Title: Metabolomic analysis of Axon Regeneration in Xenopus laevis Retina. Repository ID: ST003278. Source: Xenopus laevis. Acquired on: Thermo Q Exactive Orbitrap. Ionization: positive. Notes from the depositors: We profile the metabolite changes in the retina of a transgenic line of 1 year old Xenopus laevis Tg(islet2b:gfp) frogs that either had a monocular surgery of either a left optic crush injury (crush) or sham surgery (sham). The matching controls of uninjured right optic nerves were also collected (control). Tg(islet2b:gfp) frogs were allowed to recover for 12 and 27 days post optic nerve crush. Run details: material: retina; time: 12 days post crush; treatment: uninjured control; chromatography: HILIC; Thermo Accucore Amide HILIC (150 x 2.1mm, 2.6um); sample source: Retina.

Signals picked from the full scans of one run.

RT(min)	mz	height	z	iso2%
2.40	532.383	1.1e6	1	-
2.40	132.102	1.0e6	-	-
2.40	277.114	9.6e5	1	-
2.40	576.410	9.4e5	1	-
2.40	346.310	9.1e5	1	-
2.40	217.104	8.9e5	-	-
2.40	305.156	8.8e5	-	-
2.40	320.288	8.6e5	-	-
2.40	432.279	8.4e5	-	-
2.40	212.149	8.3e5	1	-
2.40	118.123	8.0e5	-	-
2.40	488.357	7.8e5	1	-
2.40	261.130	7.5e5	-	-
2.40	308.242	7.4e5	1	-
2.40	337.146	7.3e5	-	-
2.40	318.279	6.9e5	-	-
2.40	620.435	6.9e5	1	-
2.40	566.344	6.7e5	1	33
2.40	268.211	6.6e5	1	-
2.40	182.190	6.6e5	-	-
2.40	251.185	6.5e5	-	-
2.40	167.154	6.2e5	-	-
2.40	326.377	6.1e5	1	-
2.40	654.397	6.0e5	1	-
2.40	195.122	6.0e5	-	-
2.40	610.370	5.8e5	1	48
2.40	115.123	5.8e5	-	-
2.40	522.318	5.6e5	1	32
2.40	476.305	5.5e5	1	-
2.40	97.076	5.5e5	-	-
2.40	328.232	5.4e5	-	-
2.40	127.123	5.2e5	-	-
2.40	331.208	5.2e5	-	-
2.40	664.462	5.2e5	1	-
2.40	368.424	5.0e5	-	-
2.40	444.331	4.7e5	1	-
2.40	478.292	4.6e5	-	-
2.40	349.183	4.5e5	-	-
2.40	203.175	4.5e5	-	-
2.40	338.260	4.3e5	-	-
2.40	371.091	4.2e5	-	-
2.40	155.144	4.2e5	-	-
2.40	698.423	3.9e5	1	32
2.40	312.289	3.6e5	-	-
2.40	296.294	3.6e5	-	-
2.40	278.067	3.6e5	2	-
2.40	242.284	3.5e5	-	-
2.40	313.198	3.5e5	-	-
2.40	160.133	3.5e5	-	-
2.40	119.118	3.3e5	-	-
2.40	495.089	3.2e5	-	-
2.40	270.315	3.2e5	-	-
2.40	708.488	3.2e5	-	-
2.40	101.108	3.2e5	-	-
2.40	472.362	3.2e5	-	-
2.40	641.365	3.2e5	-	-
2.40	277.077	3.2e5	1	-
2.40	400.305	3.0e5	-	-
2.40	320.294	3.0e5	-	-
2.40	493.313	3.0e5	-	-
2.40	434.266	3.0e5	-	-
2.40	742.449	2.9e5	1	-
2.40	350.166	2.9e5	-	-
2.40	365.157	2.9e5	-	-
2.40	597.339	2.7e5	-	-
2.40	387.086	2.7e5	1	-
2.40	393.209	2.6e5	-	-
2.40	322.135	2.6e5	1	-
2.40	347.130	2.6e5	-	-
2.40	409.183	2.5e5	-	-
2.40	312.362	2.5e5	-	-
2.40	537.339	2.5e5	-	-
2.40	91.054	2.5e5	-	-
2.40	428.336	2.4e5	1	-
2.40	321.130	2.4e5	-	-
2.40	675.326	2.3e5	-	-
2.40	330.315	2.3e5	-	-
2.40	302.284	2.2e5	-	-
2.40	326.253	2.2e5	-	-
2.40	462.297	2.1e5	-	-
2.40	144.138	2.1e5	-	-
2.40	453.209	2.1e5	-	-
2.40	631.299	2.0e5	-	-
2.40	300.317	2.0e5	-	-
2.40	71.082	2.0e5	-	-
2.40	153.138	2.0e5	-	-
2.40	340.393	2.0e5	-	-
2.40	217.077	1.9e5	-	-
2.40	752.514	1.9e5	-	-
2.40	229.272	1.8e5	-	-
2.40	174.185	1.8e5	-	-
2.40	483.247	1.8e5	-	-
2.40	511.084	1.7e5	-	-
2.40	403.193	1.7e5	-	-
2.40	553.312	1.6e5	-	-
2.40	786.474	1.6e5	1	-
2.40	685.391	1.6e5	-	-
2.40	342.101	1.5e5	-	-
2.40	391.193	1.5e5	-	-
2.40	543.247	1.5e5	-	-
2.40	114.066	1.5e5	-	-
2.40	536.364	1.5e5	-	-
2.40	129.139	1.5e5	-	-
2.40	516.388	1.5e5	-	-
2.40	172.169	1.4e5	-	-
2.40	368.288	1.4e5	-	-
2.40	480.289	1.3e5	-	-
2.40	291.216	1.3e5	-	-
2.40	298.346	1.3e5	-	-
2.40	338.166	1.3e5	-	-
2.40	497.235	1.3e5	-	-
2.40	298.185	1.3e5	-	-
2.40	121.016	1.3e5	-	-
2.40	130.123	1.3e5	-	-
2.40	608.383	1.3e5	-	-
2.42	350.326	2.6e5	-	-
2.44	100.087	6.7e5	-	-
2.44	138.122	3.6e5	-	-
2.44	233.174	2.4e5	-	-
2.44	149.082	2.0e5	-	-
2.47	322.294	2.4e5	-	-
2.49	84.058	6.6e5	-	-
2.49	71.025	4.3e5	-	-
2.49	239.148	2.4e5	-	-
2.49	354.284	1.4e5	-	-
2.49	241.183	1.3e5	-	-
2.51	173.078	1.4e5	-	-
2.61	132.102	1.5e6	-	-
2.61	105.111	1.3e6	-	-
2.61	87.100	1.1e6	-	-
2.61	353.144	1.0e6	1	-
2.61	273.166	8.7e5	-	-
2.61	217.104	8.2e5	-	-
2.61	296.242	7.8e5	1	-
2.61	305.156	7.7e5	-	-
2.61	277.113	7.0e5	-	-
2.61	261.130	6.5e5	1	-
2.61	284.322	5.8e5	-	-
2.61	284.339	5.7e5	-	-
2.61	319.295	5.2e5	-	-
2.61	256.263	5.1e5	1	-
2.61	118.086	5.1e5	-	-
2.61	270.278	4.9e5	1	-
2.61	203.175	4.9e5	-	-
2.61	366.291	4.8e5	-	-
2.61	296.294	4.8e5	-	-
2.61	119.118	4.8e5	-	-
2.61	348.325	4.6e5	1	-
2.61	312.289	4.5e5	-	-
2.61	103.095	4.2e5	-	-
2.61	349.182	4.1e5	-	-
2.61	520.332	4.1e5	1	-
2.61	167.154	4.0e5	-	-
2.61	371.091	3.8e5	-	-
2.61	158.154	3.7e5	-	-
2.61	160.133	3.5e5	-	-
2.61	215.125	3.3e5	-	-
2.61	242.284	3.2e5	-	-
2.61	279.084	3.2e5	-	-
2.61	336.273	3.2e5	-	-
2.61	334.337	2.9e5	-	-
2.61	281.100	2.8e5	-	-
2.61	365.156	2.6e5	-	-
2.61	172.169	2.5e5	-	-
2.61	302.284	2.5e5	-	-
2.61	155.154	2.5e5	-	-
2.61	155.144	2.4e5	-	-
2.61	393.208	2.4e5	-	-
2.61	342.336	2.4e5	-	-
2.61	374.341	2.4e5	-	-
2.61	153.129	2.4e5	-	-
2.61	409.182	2.3e5	-	-
2.61	493.312	2.3e5	-	-
2.61	228.232	2.3e5	-	-
2.61	153.138	2.2e5	-	-
2.61	272.294	2.2e5	-	-
2.61	506.323	2.1e5	-	-
2.61	186.185	2.1e5	-	-
2.61	91.054	2.1e5	-	-
2.61	453.208	2.0e5	-	-
2.61	321.130	1.9e5	-	-
2.61	332.270	1.9e5	-	-
2.61	364.341	1.8e5	-	-
2.61	277.104	1.7e5	-	-
2.61	433.282	1.7e5	-	-
2.61	553.312	1.7e5	-	-
2.61	130.123	1.7e5	-	-
2.61	214.216	1.7e5	-	-
2.61	479.094	1.6e5	-	-
2.61	330.315	1.6e5	-	-
2.61	342.101	1.6e5	-	-
2.61	437.235	1.5e5	-	-
2.61	252.188	1.5e5	-	-
2.61	242.247	1.3e5	-	-
2.63	84.058	8.0e5	-	-
2.65	72.081	6.0e5	-	-
2.66	79.990	7.1e5	-	-
2.66	100.087	5.0e5	-	-
2.66	124.082	4.0e5	-	-
2.66	88.095	2.2e5	-	-
